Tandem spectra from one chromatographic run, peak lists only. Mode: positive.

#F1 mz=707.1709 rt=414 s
m/z;rel. int.
223.047;3.8
284.996;1.5
299.053;1.4
300.051;1.5
301.052;1.4
355.063;2.3
356.063;2.2
357.058;4.8
361.021;2.2
373.089;1.5
431.079;2.2
551.326;2.6
663.460;1.8
707.169;100.0

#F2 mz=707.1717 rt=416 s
m/z;rel. int.
286.999;1.7
299.046;1.4
300.047;1.4
301.046;2.3
355.059;3.5
356.062;2.7
357.059;3.6
359.018;1.3
361.021;2.1
431.079;1.3
495.264;1.4
551.328;2.3
607.402;1.3
707.170;100.0

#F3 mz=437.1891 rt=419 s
m/z;rel. int.
184.867;5.3
237.099;5.4
267.103;5.7
435.225;6.2
437.188;100.0

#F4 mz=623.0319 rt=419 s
m/z;rel. int.
289.931;7.4
331.943;11.2
351.950;7.0
393.963;22.3
413.971;13.1
415.966;14.3
455.983;16.8
457.980;6.0
475.990;19.0
477.985;38.5
540.004;100.0
541.004;8.9
558.015;33.6
623.031;90.7

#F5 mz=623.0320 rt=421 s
m/z;rel. int.
289.929;5.7
331.944;12.7
351.951;8.5
393.964;23.0
413.971;13.5
415.966;14.1
455.984;20.9
457.980;5.7
475.989;24.1
477.986;37.3
540.004;97.9
541.005;10.2
558.015;32.3
623.032;100.0

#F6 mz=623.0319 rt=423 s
m/z;rel. int.
289.931;6.7
331.944;13.6
351.952;8.5
393.964;21.1
413.971;13.1
415.966;13.9
455.984;18.5
457.979;5.8
475.990;19.9
477.986;37.7
540.005;100.0
541.008;10.5
558.015;33.1
623.032;92.3

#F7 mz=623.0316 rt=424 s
m/z;rel. int.
289.930;6.5
331.943;12.3
351.951;7.9
393.964;21.0
413.970;14.6
415.966;13.4
455.981;18.4
457.978;5.9
475.989;22.2
477.985;36.9
540.004;100.0
541.006;9.1
558.016;31.5
623.032;96.8

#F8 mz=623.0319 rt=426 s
m/z;rel. int.
289.931;7.3
331.943;12.6
351.950;8.3
393.963;20.6
413.970;14.5
415.965;13.8
455.983;20.5
457.978;6.3
475.989;19.4
477.985;35.6
540.004;100.0
541.006;9.3
558.015;28.8
623.032;98.4

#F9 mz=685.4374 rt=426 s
m/z;rel. int.
311.280;0.6
685.437;100.0

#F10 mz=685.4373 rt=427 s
m/z;rel. int.
311.282;0.7
685.437;100.0

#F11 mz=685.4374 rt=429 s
m/z;rel. int.
311.282;0.7
685.437;100.0

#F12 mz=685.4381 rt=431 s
m/z;rel. int.
311.281;0.5
685.438;100.0

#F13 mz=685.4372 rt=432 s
m/z;rel. int.
685.438;100.0

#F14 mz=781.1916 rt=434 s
m/z;rel. int.
91.026;2.5
223.047;4.3
286.996;2.6
299.048;5.6
300.048;3.8
301.048;4.3
355.062;9.2
356.060;8.7
357.058;11.7
360.019;2.4
361.021;3.3
371.090;3.3
551.325;3.4
781.192;100.0

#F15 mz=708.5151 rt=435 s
m/z;rel. int.
439.200;21.2
495.264;100.0
496.268;27.1
551.330;99.4
552.329;38.9
553.341;10.6
607.389;99.7
608.390;42.3
609.400;11.5
663.455;84.2
664.464;34.2
665.470;8.5
705.210;54.8
706.212;50.3

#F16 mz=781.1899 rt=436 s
m/z;rel. int.
225.031;2.4
299.051;6.9
300.049;3.5
301.045;5.3
355.061;8.1
356.059;9.3
357.062;9.7
359.021;4.9
360.020;3.1
361.013;4.8
371.095;3.8
372.096;3.8
607.401;2.9
781.191;100.0

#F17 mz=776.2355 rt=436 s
m/z;rel. int.
223.046;33.5
225.027;17.7
284.996;22.5
297.070;16.1
299.050;57.3
300.051;13.0
355.060;100.0
356.061;53.0
357.057;23.4
359.019;44.9
360.017;14.1
371.092;40.1
372.096;15.3
429.083;22.6

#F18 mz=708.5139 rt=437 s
m/z;rel. int.
439.203;18.6
440.201;8.7
495.264;80.9
496.263;30.6
551.327;95.4
552.334;29.8
607.390;100.0
608.395;43.7
609.393;13.9
663.458;81.3
664.459;33.7
665.467;8.6
705.209;69.7
706.209;58.6

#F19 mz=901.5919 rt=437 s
m/z;rel. int.
685.444;1.4
901.591;100.0

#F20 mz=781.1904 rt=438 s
m/z;rel. int.
167.034;7.6
223.047;8.9
284.996;6.6
299.054;7.0
301.051;4.9
355.060;14.3
356.062;8.2
357.057;11.8
359.019;8.8
361.019;6.2
371.090;6.2
373.093;7.1
607.393;5.1
781.190;100.0

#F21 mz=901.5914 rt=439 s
m/z;rel. int.
901.399;0.5
901.590;100.0

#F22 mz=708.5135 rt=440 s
m/z;rel. int.
439.202;13.5
495.262;86.6
496.266;30.0
551.326;94.2
552.327;31.6
553.332;8.7
607.393;100.0
608.397;45.8
609.400;11.9
663.455;62.1
664.458;32.1
665.456;6.1
705.204;49.2
706.209;30.2

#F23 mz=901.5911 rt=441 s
m/z;rel. int.
388.266;0.6
571.306;0.6
685.432;0.8
901.591;100.0

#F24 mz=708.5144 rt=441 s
m/z;rel. int.
439.200;19.9
495.264;90.6
496.266;24.5
551.326;100.0
552.332;41.9
553.331;7.8
607.389;76.7
608.394;44.3
609.397;6.2
663.455;59.5
664.457;38.0
665.454;12.8
705.210;12.9
706.208;13.1

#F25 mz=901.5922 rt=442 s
m/z;rel. int.
569.462;0.6
685.441;0.7
901.591;100.0

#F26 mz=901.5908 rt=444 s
m/z;rel. int.
80.915;0.9
369.255;0.8
387.269;0.6
685.430;0.7
898.489;0.7
901.591;100.0

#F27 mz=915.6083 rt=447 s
m/z;rel. int.
196.974;0.7
685.432;0.8
686.448;0.6
912.221;0.6
915.606;100.0

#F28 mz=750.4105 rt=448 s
m/z;rel. int.
693.357;4.2
709.381;100.0
710.384;48.4
711.380;49.5
712.385;22.4

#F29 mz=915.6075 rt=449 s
m/z;rel. int.
370.256;0.6
915.607;100.0

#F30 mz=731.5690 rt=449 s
m/z;rel. int.
84.996;14.3
97.070;10.2
108.999;13.5
109.072;16.4
127.012;26.8
137.109;10.6
145.024;43.6
207.193;18.9
225.204;17.6
327.280;22.8
369.256;100.0
370.257;25.2
387.268;34.7
687.444;10.5

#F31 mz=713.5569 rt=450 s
m/z;rel. int.
95.054;17.4
109.001;15.3
109.072;17.2
127.013;19.1
183.046;16.5
207.192;12.7
325.264;12.1
327.278;89.7
328.283;17.8
355.274;16.1
356.281;11.9
369.255;100.0
370.258;37.5
713.557;13.3

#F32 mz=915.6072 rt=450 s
m/z;rel. int.
915.607;100.0

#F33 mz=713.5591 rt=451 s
m/z;rel. int.
80.999;8.9
95.055;15.1
109.000;18.8
109.072;9.8
123.090;8.9
127.012;13.3
137.108;9.7
299.247;9.7
327.279;76.1
328.284;14.9
355.277;8.9
369.255;100.0
370.259;18.1
497.276;16.0

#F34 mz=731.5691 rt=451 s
m/z;rel. int.
108.999;15.5
109.072;13.2
111.089;13.4
123.089;15.1
127.012;21.0
137.107;21.5
145.025;48.2
151.124;15.4
207.193;15.8
225.204;20.7
327.280;20.6
369.255;100.0
370.260;26.9
387.266;30.7

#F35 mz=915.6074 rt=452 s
m/z;rel. int.
370.260;0.7
388.272;0.5
915.606;100.0

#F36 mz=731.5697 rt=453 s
m/z;rel. int.
84.996;15.6
95.056;16.6
97.070;18.0
109.000;26.4
127.012;27.9
137.107;26.2
145.025;67.0
151.125;18.0
207.192;17.4
225.204;23.2
327.282;21.6
369.257;100.0
370.260;21.9
387.268;33.2

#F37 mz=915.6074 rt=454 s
m/z;rel. int.
370.254;0.5
387.266;0.8
388.270;0.7
915.607;100.0

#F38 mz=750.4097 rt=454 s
m/z;rel. int.
693.353;3.2
709.383;100.0
710.386;52.1
711.383;60.2
712.384;22.2
713.387;3.7

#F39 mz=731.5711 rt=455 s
m/z;rel. int.
84.995;15.9
108.998;21.2
109.073;20.7
111.088;15.9
123.090;16.0
125.107;14.4
127.013;21.4
145.025;51.9
225.203;25.8
327.278;21.5
328.279;13.4
369.256;100.0
370.258;25.2
387.266;32.3

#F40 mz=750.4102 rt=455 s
m/z;rel. int.
693.352;4.0
709.382;100.0
710.384;50.5
711.383;58.2
712.383;21.1
713.386;3.4

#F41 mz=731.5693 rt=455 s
m/z;rel. int.
109.000;15.9
109.074;20.8
111.087;15.8
123.090;23.0
127.012;28.6
137.108;18.2
145.025;65.5
151.124;20.1
207.192;24.7
225.205;29.7
327.281;23.2
369.257;100.0
370.258;22.6
387.268;51.9

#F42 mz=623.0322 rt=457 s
m/z;rel. int.
331.945;10.2
351.950;8.2
353.947;6.0
393.963;22.1
413.971;12.3
415.967;14.0
455.983;18.5
457.979;7.4
475.989;21.6
477.986;39.4
540.004;96.6
541.010;9.8
558.014;31.4
623.031;100.0

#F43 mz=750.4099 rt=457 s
m/z;rel. int.
709.382;100.0
710.387;51.3
711.382;46.6
712.386;20.1
713.386;3.2

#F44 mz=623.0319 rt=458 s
m/z;rel. int.
289.930;6.4
331.945;10.0
351.952;11.1
393.964;20.2
413.970;16.7
415.967;14.1
455.984;18.7
457.981;7.5
475.990;22.9
477.985;34.3
540.004;100.0
541.009;9.2
558.017;28.4
623.032;91.9

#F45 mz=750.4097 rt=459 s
m/z;rel. int.
709.382;100.0
710.385;53.2
711.381;57.8
712.385;22.8
713.384;3.1

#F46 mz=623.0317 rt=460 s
m/z;rel. int.
289.930;6.9
331.944;15.0
351.951;8.4
393.965;21.9
413.971;14.0
415.967;14.9
455.982;17.8
457.978;6.0
475.989;25.1
477.986;34.2
540.005;100.0
541.008;8.0
558.015;33.6
623.032;95.3

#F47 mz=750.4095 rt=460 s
m/z;rel. int.
693.351;4.1
709.383;100.0
710.386;47.0
711.382;53.4
712.385;22.0
713.386;3.3

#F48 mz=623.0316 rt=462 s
m/z;rel. int.
331.943;11.8
351.952;8.3
353.947;5.2
393.964;24.8
395.959;4.9
413.970;14.2
415.965;11.7
455.980;17.8
475.989;19.4
477.985;42.2
540.004;87.1
541.006;10.0
558.016;31.3
623.032;100.0

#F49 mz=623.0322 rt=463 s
m/z;rel. int.
289.931;8.1
291.925;6.5
331.944;12.7
351.950;8.3
393.964;23.9
413.969;14.5
415.965;13.1
455.982;20.3
475.990;21.7
477.986;38.6
540.004;100.0
541.009;9.8
558.015;35.3
623.032;97.4

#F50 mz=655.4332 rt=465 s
m/z;rel. int.
228.131;3.7
417.237;3.4
445.266;30.0
446.270;5.0
460.290;97.3
461.294;28.1
462.299;3.0
655.433;100.0

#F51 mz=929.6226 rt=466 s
m/z;rel. int.
90.946;1.7
929.622;100.0

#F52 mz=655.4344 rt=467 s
m/z;rel. int.
283.252;5.5
297.267;3.0
445.267;27.7
446.271;11.9
460.292;100.0
461.294;27.3
462.294;5.3
478.302;3.4
655.432;96.2

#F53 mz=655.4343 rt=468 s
m/z;rel. int.
255.119;7.1
283.252;3.8
445.269;28.3
446.274;6.9
460.289;100.0
461.295;26.9
462.297;3.3
478.303;4.5
655.435;80.9

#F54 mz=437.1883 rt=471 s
m/z;rel. int.
184.867;8.6
209.060;5.6
267.095;5.2
435.228;9.8
437.189;100.0

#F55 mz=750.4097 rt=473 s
m/z;rel. int.
709.382;100.0
710.386;54.0
711.381;56.4
712.385;20.0
713.389;3.4

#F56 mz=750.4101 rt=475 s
m/z;rel. int.
709.383;100.0
710.386;52.3
711.383;58.6
712.385;20.5
713.388;3.9

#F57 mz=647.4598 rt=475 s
m/z;rel. int.
147.093;6.0
189.142;2.4
291.103;7.4
292.106;2.4
347.168;16.0
348.172;5.2
385.220;2.4
403.234;3.3
441.287;19.6
442.291;6.5
591.393;4.6
592.399;2.0
608.417;2.4
647.459;100.0

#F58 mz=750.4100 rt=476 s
m/z;rel. int.
709.382;100.0
710.385;52.4
711.382;55.1
712.385;21.4
713.387;3.2

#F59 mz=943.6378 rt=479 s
m/z;rel. int.
226.934;2.2
943.638;100.0

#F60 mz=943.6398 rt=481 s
m/z;rel. int.
216.903;5.1
368.354;4.4
943.635;100.0

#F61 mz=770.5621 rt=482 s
m/z;rel. int.
194.981;6.9
226.934;9.0
283.251;76.1
284.254;24.4
311.284;100.0
312.284;23.9
340.315;30.1
341.313;8.1
368.343;38.2
369.353;7.8
380.311;5.9
408.338;11.7
646.587;6.7
770.564;73.2

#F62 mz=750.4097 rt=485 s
m/z;rel. int.
709.382;100.0
710.386;54.1
711.382;56.3
712.384;20.1
713.386;3.6

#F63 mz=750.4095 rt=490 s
m/z;rel. int.
693.349;3.1
709.383;100.0
710.386;48.7
711.383;57.9
712.386;22.3
713.386;3.3

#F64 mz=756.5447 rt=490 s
m/z;rel. int.
167.033;5.9
281.036;7.4
283.254;9.4
311.288;7.1
359.023;9.6
370.319;15.5
398.352;10.9
676.584;95.7
677.596;44.3
678.589;13.7
679.594;5.2
711.370;18.8
712.386;100.0
713.385;33.9

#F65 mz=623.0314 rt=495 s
m/z;rel. int.
291.924;6.5
331.943;14.7
351.951;8.6
393.961;16.2
413.969;10.9
415.967;14.3
455.983;18.7
475.991;18.9
477.985;48.2
478.987;6.5
540.003;100.0
541.008;12.6
558.014;36.8
623.031;99.7

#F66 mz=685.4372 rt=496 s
m/z;rel. int.
226.937;0.8
685.437;100.0

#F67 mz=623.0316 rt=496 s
m/z;rel. int.
289.934;6.5
331.944;9.3
351.951;6.8
393.962;16.7
413.970;13.4
415.967;10.8
455.985;18.5
457.979;6.6
475.992;20.4
477.984;41.8
540.004;100.0
541.003;12.0
558.015;32.6
623.032;96.5

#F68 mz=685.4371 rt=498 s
m/z;rel. int.
685.437;100.0

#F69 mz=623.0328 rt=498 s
m/z;rel. int.
289.930;8.6
291.927;6.0
331.943;16.8
393.963;21.5
413.972;11.8
415.968;11.5
455.983;16.9
457.983;8.1
475.990;20.5
477.985;32.5
540.003;100.0
541.007;6.3
558.016;32.7
623.030;84.5

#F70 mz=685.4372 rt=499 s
m/z;rel. int.
685.437;100.0

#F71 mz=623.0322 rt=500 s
m/z;rel. int.
287.941;5.0
289.930;8.9
331.942;8.8
351.952;9.0
393.963;22.8
413.972;13.3
415.966;9.9
455.984;17.0
475.990;17.5
477.985;36.4
540.005;100.0
541.007;6.5
558.016;22.1
623.031;81.9

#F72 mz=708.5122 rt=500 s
m/z;rel. int.
383.131;4.3
439.201;11.3
495.263;76.4
496.266;23.1
497.273;4.6
551.325;93.4
552.330;34.3
553.336;7.6
607.391;100.0
608.394;41.2
609.401;9.6
663.455;67.3
664.460;37.3
665.462;8.5

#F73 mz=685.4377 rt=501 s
m/z;rel. int.
685.437;100.0

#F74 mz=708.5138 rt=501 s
m/z;rel. int.
158.939;3.6
439.196;10.4
495.262;74.7
496.270;18.6
497.275;4.6
551.327;100.0
552.331;38.4
553.334;8.4
607.390;79.5
608.396;40.4
609.391;9.6
663.455;66.8
664.460;32.3
665.461;13.8

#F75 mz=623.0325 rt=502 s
m/z;rel. int.
289.928;5.7
331.942;9.2
351.950;5.9
373.955;6.0
393.963;19.6
413.971;8.1
415.968;10.1
455.984;15.9
475.988;19.0
477.987;30.7
540.003;100.0
541.007;8.5
558.016;27.1
623.031;95.1

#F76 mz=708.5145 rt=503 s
m/z;rel. int.
439.199;21.2
440.205;4.4
495.264;86.0
496.268;29.5
497.272;3.8
551.327;100.0
552.331;41.7
553.329;6.8
607.393;79.2
608.394;39.8
609.400;7.4
663.453;47.3
664.460;33.7
665.462;6.0

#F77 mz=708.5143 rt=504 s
m/z;rel. int.
439.198;18.6
440.199;3.7
495.263;100.0
496.267;27.0
497.270;6.2
551.328;97.2
552.332;37.5
553.337;5.7
607.391;79.7
608.395;30.3
609.400;7.0
663.456;60.2
664.459;34.6
665.461;7.6

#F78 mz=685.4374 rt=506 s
m/z;rel. int.
685.438;100.0

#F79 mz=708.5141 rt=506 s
m/z;rel. int.
226.935;3.4
439.198;11.8
440.202;5.9
495.264;87.8
496.267;29.4
551.328;100.0
552.330;40.9
553.333;7.6
607.392;95.4
608.391;37.9
609.394;12.5
663.454;73.1
664.458;31.1
665.460;7.1

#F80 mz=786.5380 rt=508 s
m/z;rel. int.
105.040;28.4
122.070;35.3
124.060;100.0
194.983;7.7
226.935;11.1
439.198;7.0
495.266;41.6
496.268;7.4
551.327;31.7
552.335;13.8
607.391;31.3
608.390;20.6
663.457;26.0
664.460;20.3

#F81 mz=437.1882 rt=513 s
m/z;rel. int.
158.944;12.4
162.976;8.1
184.869;8.0
435.150;5.5
435.211;5.6
435.253;8.2
437.187;100.0

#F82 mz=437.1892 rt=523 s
m/z;rel. int.
90.943;5.7
158.939;5.4
209.058;6.0
235.074;5.4
259.090;5.3
435.207;10.8
437.188;100.0

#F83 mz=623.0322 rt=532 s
m/z;rel. int.
226.935;8.3
289.929;10.1
331.941;15.9
351.952;10.1
393.969;16.8
413.972;10.1
455.981;16.6
475.990;23.1
477.987;47.7
540.005;96.6
541.010;10.7
558.017;33.1
559.017;8.0
623.032;100.0

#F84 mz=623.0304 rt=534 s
m/z;rel. int.
158.939;9.1
226.934;6.4
291.926;5.9
351.948;11.5
393.962;12.8
413.969;6.7
415.963;10.9
455.985;21.8
475.989;15.3
477.985;33.4
540.004;74.6
541.003;8.0
558.016;23.2
623.031;100.0

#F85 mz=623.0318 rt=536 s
m/z;rel. int.
226.937;11.4
331.946;14.4
351.952;12.2
393.965;21.5
413.964;11.5
415.965;20.9
455.982;16.0
475.992;21.2
477.987;38.5
478.985;8.9
540.005;98.4
541.005;11.1
558.013;23.4
623.029;100.0

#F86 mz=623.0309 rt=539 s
m/z;rel. int.
289.931;8.8
331.943;9.2
351.949;8.7
393.965;16.5
413.970;12.6
415.961;11.3
455.984;20.9
475.989;16.8
477.986;41.1
540.002;89.1
541.008;8.2
558.014;28.9
620.716;7.4
623.032;100.0

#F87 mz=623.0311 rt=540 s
m/z;rel. int.
158.940;7.3
331.943;8.6
351.951;7.3
393.963;17.9
395.962;7.7
413.970;9.4
455.981;18.7
475.990;20.6
477.987;29.7
540.003;94.5
541.009;13.5
558.018;30.8
559.014;6.4
623.032;100.0

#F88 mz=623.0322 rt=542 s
m/z;rel. int.
158.940;7.7
331.942;8.3
351.951;9.9
393.962;20.3
413.972;11.4
415.964;8.1
455.983;21.7
475.992;17.9
477.984;34.7
478.984;6.5
540.004;100.0
541.008;7.7
558.016;28.9
623.032;87.6

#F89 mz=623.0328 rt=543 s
m/z;rel. int.
158.941;6.4
289.929;7.9
331.942;13.4
393.960;15.8
413.972;14.8
415.971;9.8
455.982;21.0
475.989;17.7
477.984;37.4
540.006;98.2
541.010;10.7
558.017;26.5
559.019;6.0
623.032;100.0

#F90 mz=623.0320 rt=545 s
m/z;rel. int.
289.930;9.9
331.946;7.5
351.953;8.9
393.962;24.4
413.972;13.3
415.966;13.9
455.983;19.1
475.991;28.7
477.985;37.3
478.982;5.7
540.005;100.0
541.006;7.5
558.018;34.9
623.031;93.7

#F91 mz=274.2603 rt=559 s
m/z;rel. int.
88.042;4.3
106.057;17.1
230.229;5.0
254.230;8.9
255.239;4.5
256.248;28.9
272.243;6.4
274.260;100.0

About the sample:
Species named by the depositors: Skin microbe isolates
Instrument: impact HD
Study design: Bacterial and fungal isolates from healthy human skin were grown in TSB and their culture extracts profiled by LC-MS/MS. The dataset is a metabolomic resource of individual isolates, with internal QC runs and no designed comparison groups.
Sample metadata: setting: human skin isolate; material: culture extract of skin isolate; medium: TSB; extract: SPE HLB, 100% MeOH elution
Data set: Human Skin Microbiome Isolates
Keywords: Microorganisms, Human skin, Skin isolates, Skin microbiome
